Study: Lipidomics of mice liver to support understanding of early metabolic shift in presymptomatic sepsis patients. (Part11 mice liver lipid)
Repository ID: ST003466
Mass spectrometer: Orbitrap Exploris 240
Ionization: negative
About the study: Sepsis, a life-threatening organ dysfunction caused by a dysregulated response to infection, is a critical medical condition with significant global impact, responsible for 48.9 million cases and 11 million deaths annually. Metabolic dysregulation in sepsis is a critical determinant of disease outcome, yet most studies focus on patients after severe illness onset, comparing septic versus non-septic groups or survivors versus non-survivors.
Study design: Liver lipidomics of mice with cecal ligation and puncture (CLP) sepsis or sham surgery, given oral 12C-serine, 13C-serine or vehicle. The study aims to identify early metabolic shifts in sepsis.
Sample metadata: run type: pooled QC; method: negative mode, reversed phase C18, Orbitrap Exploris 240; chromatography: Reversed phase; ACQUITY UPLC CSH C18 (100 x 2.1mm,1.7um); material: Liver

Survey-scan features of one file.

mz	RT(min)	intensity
803.105	7.83	1.1e6
950.180	7.83	5.6e5
845.565	7.83	2.0e5
864.163	7.84	1.3e6
817.156	7.84	1.2e6
898.184	7.84	2.0e5
863.163	7.85	1.4e6
874.483	7.85	5.8e5
814.538	7.85	3.0e5
872.488	7.85	2.2e5
491.359	7.85	2.0e5
868.465	7.86	1.5e6
1478.023	7.86	5.6e5
878.124	7.86	5.2e5
878.590	7.86	3.8e5
836.475	7.86	3.6e5
880.538	7.86	2.7e5
852.491	7.86	2.5e5
773.534	7.86	2.4e5
1025.158	7.86	1.7e5
796.466	7.87	3.5e5
998.423	7.87	2.3e5
823.479	7.87	2.2e5
858.455	7.87	2.1e5
1026.158	7.87	2.1e5
875.486	7.88	3.1e5
936.452	7.89	6.7e5
1004.439	7.89	2.2e5
942.469	7.89	2.2e5
1100.134	7.92	3.4e5
1103.132	7.92	2.1e5
1039.131	7.92	1.9e5
993.201	7.93	3.8e5
1091.106	7.94	3.2e5
1028.197	7.94	1.7e5
715.510	7.94	1.6e5
1030.092	7.95	1.4e6
1034.089	7.95	1.1e6
1056.043	7.95	2.5e5
1075.110	7.95	2.2e5
1044.177	7.96	3.7e5
996.127	7.96	3.0e5
994.203	7.96	3.0e5
1065.221	7.97	7.1e5
995.198	7.97	4.9e5
300.044	7.97	3.3e5
1075.178	7.97	2.9e5
1043.178	7.97	2.7e5
998.125	7.97	2.0e5
953.130	7.98	1.4e6
1072.180	7.98	9.1e5
985.212	7.98	8.5e5
729.177	7.98	7.3e5
1092.103	7.98	3.7e5
901.499	7.98	3.4e5
372.901	7.98	3.3e5
988.151	7.98	2.8e5
440.888	7.98	2.3e5
1146.094	7.98	2.1e5
248.900	7.98	2.1e5
304.914	7.99	9.3e5
313.054	7.99	5.9e5
1006.151	7.99	4.3e5
989.209	7.99	3.7e5
288.936	7.99	3.5e5
932.226	7.99	3.4e5
655.159	7.99	3.2e5
995.127	7.99	3.0e5
765.572	8.00	3.0e5
1102.050	8.00	2.6e5
1032.091	8.01	1.8e6
508.122	8.01	1.2e6
201.071	8.01	8.6e5
953.108	8.01	8.0e5
731.176	8.01	4.7e5
237.813	8.01	4.7e5
238.062	8.01	4.3e5
1034.156	8.01	4.0e5
242.944	8.01	3.6e5
1079.111	8.01	3.3e5
299.043	8.03	1.8e6
741.159	8.03	1.4e6
1071.179	8.03	9.9e5
976.233	8.03	8.9e5
987.210	8.03	8.7e5
509.119	8.03	8.5e5
1063.229	8.03	7.8e5
1027.196	8.03	7.7e5
317.072	8.03	6.2e5
730.178	8.03	5.7e5
956.126	8.03	5.0e5
1007.150	8.03	4.8e5
931.225	8.03	4.6e5
984.217	8.03	3.9e5
238.312	8.03	3.7e5
1081.114	8.03	3.6e5
1047.115	8.03	3.4e5
940.179	8.03	2.9e5
325.184	8.03	2.3e5
1073.179	8.04	8.9e5
